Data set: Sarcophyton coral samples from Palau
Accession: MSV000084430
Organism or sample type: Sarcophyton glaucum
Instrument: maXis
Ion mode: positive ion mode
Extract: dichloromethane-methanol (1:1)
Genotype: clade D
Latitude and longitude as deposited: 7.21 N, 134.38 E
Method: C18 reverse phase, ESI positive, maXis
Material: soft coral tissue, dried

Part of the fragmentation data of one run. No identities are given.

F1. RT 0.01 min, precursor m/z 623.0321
over 20% at m/z 475.9894 477.9843 540.0037 558.0150 623.0319.
up to 20% at m/z 289.9315 329.9470 331.9450 351.9512 353.9468 393.9645 395.9588 413.9706 415.9667 455.9816 457.9763 478.9839 541.0089.

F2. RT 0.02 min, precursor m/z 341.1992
over 20% at m/z 341.1988.
up to 20% at m/z 105.0424 107.0597 109.0380 119.0589 131.0630 133.0801 145.0742 157.0877 162.8953 175.0920 177.1479 185.1152 211.1320 252.9319 285.2077 325.1674 339.1843.

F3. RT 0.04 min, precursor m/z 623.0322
over 20% at m/z 477.9856 540.0036 558.0146 623.0321.
up to 20% at m/z 269.9237 289.9308 290.9163 331.9440 351.9511 393.9642 395.9611 413.9715 415.9680 455.9826 457.9791 475.9906 478.9855 541.0062.

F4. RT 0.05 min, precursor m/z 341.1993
over 20% at m/z 341.1991.
up to 20% at m/z 93.0441 105.0440 107.0587 140.0398 145.0818 147.0622 156.0705 161.0748 177.0396 177.1400 187.1243 201.1448 211.1335 225.1469 250.9304 323.1638 339.1852.

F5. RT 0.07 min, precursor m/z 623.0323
over 20% at m/z 475.9894 477.9856 540.0045 558.0152 623.0320.
up to 20% at m/z 287.9356 289.9308 329.9489 331.9430 351.9505 393.9642 413.9704 415.9673 455.9826 457.9780 478.9875 541.0060 559.0172.

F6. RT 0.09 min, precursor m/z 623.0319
over 20% at m/z 475.9887 477.9860 540.0035 558.0165 623.0319.
up to 20% at m/z 269.9236 289.9311 331.9437 351.9504 353.9486 393.9634 395.9590 413.9698 415.9672 455.9832 457.9793 478.9797 541.0071.

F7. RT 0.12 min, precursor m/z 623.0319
over 20% at m/z 477.9851 540.0041 558.0150 623.0316.
up to 20% at m/z 289.9301 325.2050 331.9443 333.9391 351.9507 353.9460 393.9631 413.9708 415.9675 455.9827 457.9793 475.9894 478.9832 541.0068.

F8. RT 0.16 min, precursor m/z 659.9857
over 20% at m/z 341.1997 342.2018 357.1953.
up to 20% at m/z 325.2047 327.2186 339.1842 340.1863 343.1804 343.2131 345.2314 355.1776 355.2111 356.1843 356.2200 358.1917 359.2138.

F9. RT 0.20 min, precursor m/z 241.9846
over 20% at m/z 108.9358 126.9483 137.0473 144.9601 150.0564 154.9467 162.9730 182.9428 184.0658 186.0811 190.9700 200.9545 218.9673 230.0732.
up to 20% at m/z 138.9490 164.9707 172.9578 192.9691.

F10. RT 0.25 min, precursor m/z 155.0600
over 20% at m/z 95.0326 109.0498 110.0572 155.0600.
up to 20% at m/z 68.0178 111.0638 137.0472.

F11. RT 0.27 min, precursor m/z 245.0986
over 20% at m/z 137.0472 184.0655 186.0810 230.0741 245.0991.
up to 20% at m/z 138.0532 150.0565 151.0646 153.0452 155.0596 163.0658 168.0691 183.0576 185.0711 187.0850 199.0527 199.0893 209.0744.

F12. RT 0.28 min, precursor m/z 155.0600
over 20% at m/z 95.0325 109.0497 110.0573 155.0601.
up to 20% at m/z 68.0183 111.0634 137.0474.

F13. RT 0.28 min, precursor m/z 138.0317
over 20% at m/z 92.0212 94.0369 138.0315.
up to 20% at m/z 65.0070 67.0230 78.0033 79.0116 93.0273 95.0406 96.0159 110.0335 119.0074 120.0199 136.0172.

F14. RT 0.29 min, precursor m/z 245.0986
over 20% at m/z 137.0476 186.0813 230.0742 245.0988.
up to 20% at m/z 84.9994 150.0565 151.0634 153.0442 155.0603 163.0656 168.0662 184.0644 185.0732 187.0839 199.0910 209.0762 212.1471 214.1639.

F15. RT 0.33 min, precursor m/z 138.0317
over 20% at m/z 92.0213 94.0371 138.0319.
up to 20% at m/z 65.0063 67.0186 78.0030 79.0109 80.0199 93.0279 95.0420 96.0160 105.0185 110.0349 125.0209 136.0175.

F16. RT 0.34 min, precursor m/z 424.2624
over 20% at m/z 105.0435 107.0588 119.0614 135.0575 147.0579 149.0730 161.0753 175.0549 422.2485 424.2640.
up to 20% at m/z 98.0685 133.0785 143.0628 153.0697 159.0594 278.1964 379.2029 406.2551.

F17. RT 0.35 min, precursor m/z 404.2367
over 20% at m/z 119.0603 133.0773 161.0748 163.0537 404.2369.
up to 20% at m/z 95.0204 105.0426 109.0393 123.0554 135.0569 145.0790 149.0372 159.0608 185.0773 201.0750 370.2282 386.2239 402.2148.

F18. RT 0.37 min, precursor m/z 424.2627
over 20% at m/z 147.0576 151.0527 161.0748 378.2542 422.2458 424.2625.
up to 20% at m/z 95.0224 109.0376 119.0593 121.0408 133.0789 135.0569 137.0722 143.0637 149.0755 163.0907 175.0942 219.1208.

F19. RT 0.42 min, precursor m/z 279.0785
over 20% at m/z 92.0211 108.0180 124.0623 155.9900 186.0143 204.0264.
up to 20% at m/z 95.0327 109.0210 122.0463 123.0544 125.0650 213.0968 279.0783.

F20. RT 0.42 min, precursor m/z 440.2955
over 20% at m/z 161.0751 219.1218 440.2950.
up to 20% at m/z 95.0214 105.0432 109.0382 119.0613 123.0556 133.0786 137.0725 143.0632 149.0749 159.0597 162.0792 179.0870 201.1098 204.1406 438.2762.

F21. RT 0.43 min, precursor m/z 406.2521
over 20% at m/z 109.0382 135.0578 143.0612 147.0583 149.0745 161.0746 201.1094 219.1219 234.0958 388.2433 404.2382 406.2520.
up to 20% at m/z 107.0585 123.0562 133.0780 159.0597 167.0520 173.0775.

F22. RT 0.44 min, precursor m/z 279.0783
over 20% at m/z 92.0210 108.0180 124.0622 155.9897 186.0144 204.0261 213.0970.
up to 20% at m/z 93.0264 95.0326 107.0327 109.0215 110.0339 122.0465 123.0541 125.0457 125.0657 214.0996 279.0800.

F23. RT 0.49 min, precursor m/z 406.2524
over 20% at m/z 107.0605 135.0556 145.0787 149.0730 159.0945 161.0729 165.0718 177.0724 179.0519 219.1193 359.1423 373.1601 387.1704 388.1711 389.1884 390.2575 404.2365 406.2495.

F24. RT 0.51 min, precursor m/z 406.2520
over 20% at m/z 107.0588 119.0612 131.0635 135.0558 137.0720 145.0773 147.0606 149.0356 149.0742 161.0756 165.0682 333.1559 359.1386 389.1879 404.1704 404.2323 404.2721 406.2511.

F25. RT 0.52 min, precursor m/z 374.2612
over 20% at m/z 374.2605.
up to 20% at m/z 105.0428 107.0586 119.0602 133.0769 143.0634 145.0778 153.0706 157.0809 161.0743 163.0536 173.0768 173.1143 175.0926 189.0729 311.1893 356.2484 359.1786.

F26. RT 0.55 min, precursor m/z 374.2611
over 20% at m/z 105.0424 133.0792 149.0737 163.0544 356.2483 374.2614.
up to 20% at m/z 107.0580 117.0444 119.0595 121.0762 145.0810 147.0588 153.0711 159.0579 161.0762 175.0548 311.1885 359.1755.

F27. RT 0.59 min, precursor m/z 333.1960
over 20% at m/z 105.0430 107.0589 109.0394 119.0597 131.0619 133.0769 135.0570 143.0621 145.0788 149.0729 155.0636 157.0801 159.0959 161.0751 165.0698 169.0816 173.0766 175.0924.

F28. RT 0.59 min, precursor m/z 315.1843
over 20% at m/z 105.0428 107.0577 119.0597 133.0773 135.0573 145.0787 147.0571 149.0734 157.0804 159.0587 159.0954 161.0743 169.0806 171.0967 173.0760 173.1125 175.0920 187.0917.

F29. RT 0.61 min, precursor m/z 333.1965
over 20% at m/z 95.0202 105.0433 107.0583 119.0606 131.0610 133.0771 135.0582 143.0628 145.0787 147.0585 149.0727 157.0796 159.0591 161.0750 165.0699 169.0800 173.0761 175.0914.

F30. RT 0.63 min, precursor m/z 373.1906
over 20% at m/z 373.1905.
up to 20% at m/z 91.0257 105.0420 109.0390 119.0604 121.0767 131.0620 135.0578 145.0792 147.0575 157.0803 159.0967 163.0520 285.1326 289.1303 317.1272 355.1800 371.1728.

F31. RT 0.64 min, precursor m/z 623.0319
over 20% at m/z 477.9854 540.0047 558.0162 623.0314.
up to 20% at m/z 289.9316 331.9449 351.9514 353.9462 393.9644 413.9711 415.9680 455.9827 457.9789 475.9887 478.9860 541.0070.

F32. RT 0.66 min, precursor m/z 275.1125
over 20% at m/z 215.1275 275.1115.
up to 20% at m/z 105.0430 111.0198 117.0457 129.0435 133.0441 133.0759 135.0159 143.0593 145.0788 157.0777 159.0620 161.0736 171.0607 185.0774 212.9331 242.1990.

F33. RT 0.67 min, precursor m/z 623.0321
over 20% at m/z 477.9858 540.0036 558.0148 623.0322.
up to 20% at m/z 275.1129 287.9341 289.9305 331.9439 351.9521 353.9468 373.9578 393.9641 413.9705 415.9661 455.9818 457.9781 475.9899 541.0068.

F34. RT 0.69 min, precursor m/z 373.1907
over 20% at m/z 373.1894.
up to 20% at m/z 105.0430 107.0596 121.0762 131.0615 133.0787 145.0792 157.0785 159.0962 163.0539 169.0806 185.0766 203.0870 209.1150 255.1211 275.1120 317.1260 371.1742.

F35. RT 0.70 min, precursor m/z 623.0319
over 20% at m/z 477.9858 540.0043 558.0147 623.0318.
up to 20% at m/z 275.1121 289.9309 290.9158 331.9439 351.9521 353.9492 393.9637 413.9703 415.9667 455.9835 457.9791 475.9901 541.0077.

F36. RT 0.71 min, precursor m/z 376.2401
over 20% at m/z 133.0771 157.0806 376.2396.
up to 20% at m/z 105.0435 107.0593 119.0605 121.0766 131.0612 143.0627 145.0788 147.0583 161.0745 163.0547 169.0801 183.0973 209.1145 255.1232 374.1924.

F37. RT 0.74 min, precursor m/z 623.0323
over 20% at m/z 477.9858 540.0041 558.0145 623.0320.
up to 20% at m/z 269.9223 289.9318 290.9154 331.9435 351.9532 353.9478 393.9634 413.9703 415.9682 455.9832 457.9783 475.9897 478.9846 541.0054.

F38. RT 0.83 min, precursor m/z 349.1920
over 20% at m/z 105.0426 107.0583 109.0383 119.0603 121.0396 123.0552 133.0771 135.0564 143.0623 145.0790 147.0576 149.0740 157.0802 161.0755 163.0528 165.0688 173.0764 177.0706.

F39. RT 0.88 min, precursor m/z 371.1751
over 20% at m/z 371.1750.
up to 20% at m/z 91.0250 95.0586 107.0596 119.0612 121.0773 145.0800 161.0736 163.0530 163.0928 173.0762 189.0699 227.0443 300.1175 301.1277 355.1437 355.1830 369.1557.

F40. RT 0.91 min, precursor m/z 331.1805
over 20% at m/z 105.0437 107.0591 119.0603 121.0757 131.0612 133.0769 135.0565 143.0630 145.0780 147.0584 149.0746 151.0535 157.0799 159.0957 161.0743 165.0699 173.0757 177.0713.

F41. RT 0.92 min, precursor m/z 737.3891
over 20% at m/z 371.1747 372.1787 373.1902 387.1697 389.1858 390.1897 391.2016.
up to 20% at m/z 317.1625 343.1434 357.1586 374.1936 375.2018 388.1734 392.2061.

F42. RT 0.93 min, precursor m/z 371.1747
over 20% at m/z 371.1746.
up to 20% at m/z 95.0223 95.0575 105.0436 107.0596 119.0601 121.0790 123.0545 131.0628 133.0767 145.0791 147.0945 159.0957 161.0771 163.0522 165.0686 355.1765 369.1640.

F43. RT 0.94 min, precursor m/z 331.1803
over 20% at m/z 93.0416 105.0428 107.0591 119.0597 121.0766 133.0766 135.0568 145.0794 147.0585 149.0738 151.0536 159.0587 161.0751 165.0702 171.0962 175.0910 177.0706 183.0979.

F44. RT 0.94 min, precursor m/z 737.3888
over 20% at m/z 371.1748 372.1783 373.1898 387.1695 389.1865.
up to 20% at m/z 343.1428 357.1586 374.1921 388.1747 390.1894 391.2014 392.2036.

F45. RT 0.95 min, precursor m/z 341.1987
over 20% at m/z 341.1980.
up to 20% at m/z 107.0601 109.0394 109.0754 121.0770 143.0595 145.0787 147.0916 155.0647 161.0725 169.0794 171.0954 175.0908 177.0731 187.0947 213.1091 285.2073 339.1826.

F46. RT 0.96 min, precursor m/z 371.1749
over 20% at m/z 371.1743.
up to 20% at m/z 91.0251 95.0219 95.0580 105.0426 107.0593 109.0377 119.0587 121.0743 123.0569 131.0609 135.0569 145.0804 147.0921 149.0753 157.0804 161.0746 353.1656.

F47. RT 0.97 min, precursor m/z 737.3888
over 20% at m/z 371.1752 373.1909 387.1699 389.1858 390.1884.
up to 20% at m/z 343.1420 357.1589 372.1791 374.1929 375.2044 385.1538 388.1748 391.2008 392.2049.

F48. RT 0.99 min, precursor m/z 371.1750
over 20% at m/z 371.1749.
up to 20% at m/z 93.0422 95.0221 95.0588 119.0595 123.0557 133.0773 135.0578 143.0630 145.0772 147.0955 161.0737 195.1005 229.1037 301.1285 353.1647 355.1766 369.1590.

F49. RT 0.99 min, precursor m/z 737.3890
over 20% at m/z 371.1748 373.1897 387.1701 389.1858 390.1889.
up to 20% at m/z 343.1416 357.1565 372.1775 374.1919 375.2049 385.1558 388.1730 391.1995 392.2031.

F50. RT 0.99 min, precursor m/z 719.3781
over 20% at m/z 371.1749 372.1781 373.1901.
up to 20% at m/z 369.1602 374.1940 375.2070 389.1862.

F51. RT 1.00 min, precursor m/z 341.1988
over 20% at m/z 341.1999.
up to 20% at m/z 99.0163 107.0600 109.0390 119.0590 129.0459 131.0603 133.0774 145.0793 147.0564 159.0587 159.0938 161.0735 169.0764 189.0701 189.1093 241.1063 339.1813.

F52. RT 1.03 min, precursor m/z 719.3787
over 20% at m/z 371.1750 372.1783 373.1901.
up to 20% at m/z 369.1590 374.1934 375.2058.

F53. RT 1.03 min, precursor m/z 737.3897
over 20% at m/z 371.1747 373.1908 387.1701 389.1861 390.1898 391.2003.
up to 20% at m/z 343.1419 357.1586 357.1924 369.1608 372.1796 374.1938 375.2036 385.1536 388.1743 390.2573 392.2062.

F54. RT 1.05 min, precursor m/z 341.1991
over 20% at m/z 341.1998.
up to 20% at m/z 91.0263 105.0424 107.0601 119.0621 125.0708 145.0792 147.0562 167.0863 168.0741 171.0976 189.1511 191.0142 191.0905 196.1152 197.1131 201.1478 240.1529.

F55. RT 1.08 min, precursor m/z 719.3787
over 20% at m/z 371.1750 372.1791 373.1897.
up to 20% at m/z 341.1980 357.1947 369.1574 370.1663 374.1921 375.2059 387.1700 389.1868 405.1808.

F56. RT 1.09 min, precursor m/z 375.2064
over 20% at m/z 373.1902 375.2061.
up to 20% at m/z 93.0419 107.0602 109.0355 117.0433 121.0381 121.0766 123.0533 135.0568 149.0762 151.0577 156.0706 157.0774 161.0777 205.1075 355.1818 359.1711.

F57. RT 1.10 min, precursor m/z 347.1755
over 20% at m/z 93.0408 105.0428 107.0591 109.0375 119.0604 133.0778 135.0568 143.0626 145.0787 147.0574 149.0744 155.0635 159.0591 159.0949 161.0750 165.0699 169.0794 189.0730.

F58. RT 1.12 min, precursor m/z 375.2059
over 20% at m/z 373.1891 375.2065.
up to 20% at m/z 91.0254 93.0402 95.0210 105.0426 119.0619 135.0577 145.0798 149.0741 159.0592 161.0752 169.0792 173.0768 177.0699 183.0991 259.1150 341.1658.

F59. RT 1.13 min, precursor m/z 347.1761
over 20% at m/z 93.0412 95.0213 105.0422 107.0593 119.0603 123.0560 131.0616 133.0776 135.0573 137.0726 143.0622 145.0785 149.0738 159.0594 161.0747 165.0697 177.0703 189.0721.

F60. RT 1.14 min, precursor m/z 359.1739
over 20% at m/z 301.1301 357.1953 359.1745.
up to 20% at m/z 105.0431 119.0610 131.0625 133.0768 135.0594 149.0748 161.0722 171.0968 175.0897 177.0705 185.1111 187.0954 197.1154 302.1331 357.1555.

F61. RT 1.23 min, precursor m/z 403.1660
over 20% at m/z 341.1262 369.1593 387.1687.
up to 20% at m/z 145.0788 243.0863 257.0631 275.1183 301.1288 301.1659 329.1258 341.1633 355.1462 370.1632 371.1439 371.1729 373.1469 401.1886 403.1618.

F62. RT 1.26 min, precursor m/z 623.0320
over 20% at m/z 393.9636 477.9855 540.0035 558.0155 623.0320.
up to 20% at m/z 269.9236 287.9362 289.9315 331.9445 351.9503 353.9486 395.9606 413.9701 415.9657 455.9821 457.9776 475.9896 541.0078.

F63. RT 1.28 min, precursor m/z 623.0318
over 20% at m/z 477.9856 540.0038 558.0143 623.0322.
up to 20% at m/z 289.9316 291.1454 331.9434 351.9512 373.9556 393.9634 395.9598 413.9716 415.9659 455.9813 457.9790 475.9911 541.0098 559.0159.

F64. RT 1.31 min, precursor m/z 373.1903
over 20% at m/z 371.1748 373.1900.
up to 20% at m/z 105.0426 121.0398 133.0794 149.0748 173.0746 175.0521 203.0890 217.1017 247.9221 273.1373 275.1150 299.1482 301.1311 329.1598 341.1649 355.1751.

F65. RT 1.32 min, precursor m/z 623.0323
over 20% at m/z 477.9857 540.0042 558.0156 623.0323.
up to 20% at m/z 289.9315 331.9432 351.9518 393.9641 413.9708 415.9661 455.9825 457.9781 475.9890 541.0081.

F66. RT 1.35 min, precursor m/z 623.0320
over 20% at m/z 477.9856 540.0044 558.0160 623.0323.
up to 20% at m/z 289.9314 331.9442 351.9537 353.9471 393.9636 413.9712 415.9669 455.9832 457.9791 475.9904 478.9800 541.0079.

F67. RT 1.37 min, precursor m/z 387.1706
over 20% at m/z 341.1263 355.1426.
up to 20% at m/z 287.1126 342.1296 343.1377 356.1468 357.1570 387.1706.

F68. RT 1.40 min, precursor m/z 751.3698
over 20% at m/z 341.1269 387.1704 388.1743 389.1847.
up to 20% at m/z 287.1130 300.1213 342.1315 355.1427 369.1602 370.1639 371.1744 373.1898 385.1536 390.1909 391.1999 405.1813.

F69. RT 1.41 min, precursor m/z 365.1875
over 20% at m/z 95.0574 105.0433 107.0591 119.0603 121.0763 123.0556 131.0617 133.0777 135.0569 143.0626 145.0786 147.0584 151.0531 159.0593 161.0751 165.0705 177.0711 181.0668.

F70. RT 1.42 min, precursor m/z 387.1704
over 20% at m/z 341.1261 355.1422 387.1704.
up to 20% at m/z 134.0101 162.0434 175.0531 189.0697 203.0483 217.0663 259.1153 287.1139 300.1232 342.1302 343.1396 356.1451 357.1578 369.1601 371.1752.

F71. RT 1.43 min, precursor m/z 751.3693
over 20% at m/z 387.1702 388.1736 389.1849.
up to 20% at m/z 134.0100 189.0702 287.1134 300.1219 341.1271 342.1296 355.1433 369.1588 370.1651 371.1749 373.1898 385.1542 390.1879 391.2010 405.1816.

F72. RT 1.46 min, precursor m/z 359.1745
over 20% at m/z 359.1743.
up to 20% at m/z 95.0233 105.0445 109.0390 119.0617 131.0623 133.0772 147.0583 149.0744 157.0810 159.0931 161.0749 175.0922 183.0973 225.1105 289.1291 301.1651 357.1943.

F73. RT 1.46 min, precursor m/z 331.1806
over 20% at m/z 95.0572 105.0430 107.0588 119.0606 131.0615 133.0764 135.0571 147.0584 149.0732 157.0802 159.0596 159.0947 161.0750 169.0808 171.0960 173.0755 177.0712 183.0979.

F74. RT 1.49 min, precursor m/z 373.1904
over 20% at m/z 275.1129 373.1902.
up to 20% at m/z 95.0211 105.0435 107.0595 149.0747 161.0739 171.0944 259.1140 273.1335 276.1157 355.1818 371.1761.
